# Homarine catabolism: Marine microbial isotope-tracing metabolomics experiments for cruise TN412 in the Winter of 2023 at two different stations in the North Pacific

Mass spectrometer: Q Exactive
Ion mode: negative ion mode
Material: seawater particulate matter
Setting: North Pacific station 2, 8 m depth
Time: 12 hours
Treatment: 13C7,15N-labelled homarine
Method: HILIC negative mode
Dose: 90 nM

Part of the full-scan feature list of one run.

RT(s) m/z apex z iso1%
1361 212.132 4.5e4 - -
1361 314.882 4.1e4 - -
1366 283.881 4.0e4 - -
1367 102.019 3.7e4 - -
1368 61.004 3.9e4 - -
1368 61.009 3.9e4 - -
1370 241.923 4.6e4 - -
1373 151.039 4.1e4 - -
1374 76.990 2.5e5 - -
1374 220.916 5.4e4 - -
1374 186.067 4.4e4 - -
1374 206.057 4.2e4 - -
1374 174.042 3.8e4 - -
1375 61.017 3.9e5 - -
1375 214.081 1.1e5 - -
1375 229.084 6.0e4 - -
1375 153.066 5.9e4 - -
1375 132.039 4.7e4 - -
1375 152.082 4.3e4 - -
1375 215.069 3.9e4 - -
1376 118.004 6.7e4 - -
1376 164.057 5.9e4 - -
1376 137.071 4.6e4 - -
1376 188.094 4.0e4 - -
1376 139.062 5.9e4 - -
1376 122.043 4.2e4 - -
1376 242.105 4.1e4 - -
1377 104.024 1.7e5 - -
1377 64.005 4.3e4 - -
1377 215.094 3.9e4 - -
1378 253.085 3.8e4 - -
1379 185.083 9.5e4 - -
1379 68.024 5.3e4 - -
1379 153.041 4.3e4 - -
1379 129.055 4.2e4 - -
1380 87.044 2.5e5 - -
1380 99.055 6.7e4 - -
1380 255.100 4.3e4 - -
1380 176.065 4.1e4 - -
1380 174.974 3.9e4 - -
1380 119.043 3.8e4 - -
1380 107.060 3.8e4 - -
1381 226.073 4.5e4 - -
1381 201.089 4.5e4 - -
1381 156.908 4.4e4 - -
1381 256.890 4.1e4 - -
1381 215.057 4.0e4 - -
1381 211.912 4.0e4 - -
1382 241.085 5.8e4 - -
1382 170.047 5.4e4 - -
1382 212.235 3.9e4 - -
1382 145.040 3.8e4 - -
1383 61.004 5.7e4 - -
1383 207.052 4.3e4 - -
1385 190.974 1.7e5 - -
1385 195.052 5.0e4 - -
1386 213.074 1.2e5 - -
1386 148.014 4.5e4 - -
1386 243.100 4.2e4 - -
1386 118.029 4.1e4 - -
1388 255.233 4.3e4 - -
1388 122.967 4.2e4 - -
1388 171.138 4.0e4 - -
1388 165.066 3.9e4 - -
1389 169.051 5.2e4 - -
1390 106.016 4.9e4 - -
1390 146.046 5.8e4 - -
1390 230.068 5.5e4 - -
1390 231.089 4.2e4 - -
1391 155.036 5.6e4 - -
1391 188.046 5.0e4 - -
1391 80.000 4.3e4 - -
1391 61.004 4.3e4 - -
1391 125.071 4.3e4 - -
1392 61.001 2.4e5 - -
1393 75.993 2.8e5 - -
1393 117.091 5.9e4 - -
1393 264.412 4.5e4 - -
1393 235.083 4.0e4 - -
1395 73.016 3.7e5 - -
1395 98.966 5.1e4 - -
1396 222.930 1.0e5 - -
1396 126.038 5.2e4 - -
1397 206.952 2.8e5 1 23
1397 133.984 1.3e5 - -
1397 200.057 9.2e4 - -
1397 241.923 4.2e4 - -
1397 77.013 4.0e4 - -
1398 76.990 3.1e5 - -
1398 211.912 5.3e4 - -
1398 212.235 4.7e4 - -
1398 121.059 4.0e4 - -
1398 271.901 3.9e4 - -
1399 61.017 3.4e5 - -
1399 204.052 4.2e4 - -
1399 148.062 4.0e4 - -
1400 208.950 7.2e4 - -
1400 220.916 3.8e4 - -
1401 134.981 1.4e5 - -
1401 314.882 4.6e4 - -
1401 262.913 4.4e4 - -
1402 214.081 1.2e5 - -
1402 153.041 5.6e4 - -
1402 99.027 5.0e4 - -
1402 215.010 4.6e4 - -
1402 169.061 4.1e4 - -
1402 112.014 3.9e4 - -
1403 226.073 4.7e4 - -
1403 96.969 1.3e5 - -
1403 91.031 4.1e4 - -
1405 61.027 7.4e4 - -
1405 94.963 6.7e4 - -
1405 170.047 4.9e4 - -
1405 123.067 4.4e4 - -
1405 195.088 4.4e4 - -
1405 126.055 3.8e4 - -
1406 154.025 4.9e4 - -
1406 238.892 4.0e4 - -
1407 61.017 2.7e5 - -
1407 117.020 1.4e5 - -
1407 61.004 6.0e4 - -
1407 241.084 5.8e4 - -
1407 215.094 5.1e4 - -
1407 146.046 4.0e4 - -
1407 98.966 3.9e4 - -
1408 106.016 4.8e4 - -
1408 248.966 4.7e4 - -
1408 216.052 4.1e4 - -
1408 165.066 4.1e4 - -
1409 190.918 6.2e4 - -
1410 61.036 6.2e4 - -
1410 117.928 5.0e4 - -
1410 171.138 4.3e4 - -
1411 191.975 9.1e4 - -
1411 128.034 8.2e4 - -
1411 123.981 3.7e4 - -
1412 214.933 5.3e4 - -
1412 125.054 5.0e4 - -
1413 220.916 5.0e4 - -
1414 243.100 4.1e4 - -
1416 152.082 4.0e4 - -
1417 137.046 1.7e5 - -
1417 183.067 4.2e4 - -
1417 238.949 4.0e4 - -
1417 142.025 4.2e4 - -
1417 151.070 4.1e4 - -
1418 61.037 4.8e4 - -
1418 78.958 4.7e4 - -
1419 198.956 4.9e4 - -
1419 158.072 4.8e4 - -
1420 230.105 4.5e4 - -
1420 226.073 4.3e4 - -
1421 138.030 3.3e5 - -
1421 188.046 7.0e4 - -
1421 244.084 6.3e4 - -
1421 137.071 5.1e4 - -
1421 234.100 4.9e4 - -
1421 201.042 4.3e4 - -
1421 109.941 4.3e4 - -
1421 229.084 4.0e4 - -
1422 150.959 6.6e4 - -
1422 61.009 4.9e4 - -
1422 235.083 4.7e4 - -
1422 173.977 3.9e4 - -
1423 64.018 5.4e4 - -
1425 94.992 3.2e5 - -
1425 184.072 5.0e4 - -
1425 163.070 4.8e4 - -
1425 120.027 4.1e4 - -
1425 210.078 4.1e4 - -
1426 174.941 6.9e4 - -
1426 157.012 4.8e4 - -
1426 238.949 3.9e4 - -
1427 164.939 6.4e4 - -
1428 174.067 1.4e5 - -
1428 139.062 6.5e4 - -
1428 109.023 5.9e4 - -
1428 195.088 4.4e4 - -
1428 82.016 4.0e4 - -
1429 135.019 1.9e5 - -
1429 61.027 7.5e4 - -
1429 117.091 5.2e4 - -
1429 274.909 4.7e4 - -
1429 123.067 4.5e4 - -
1430 174.041 5.1e4 - -
1430 80.013 6.7e4 - -
1430 81.008 6.0e4 - -
1430 75.019 4.3e4 - -
1430 97.011 4.0e4 - -
1430 119.043 3.9e4 - -
1430 157.061 3.9e4 - -
1433 138.030 3.8e5 - -
1433 124.014 9.9e4 - -
1433 124.059 4.2e4 - -
1433 141.049 4.0e4 - -
1434 94.963 6.8e4 - -
1434 208.950 4.1e4 - -
1435 92.049 1.1e5 - -
1435 61.036 6.7e4 - -
1435 61.027 6.6e4 - -
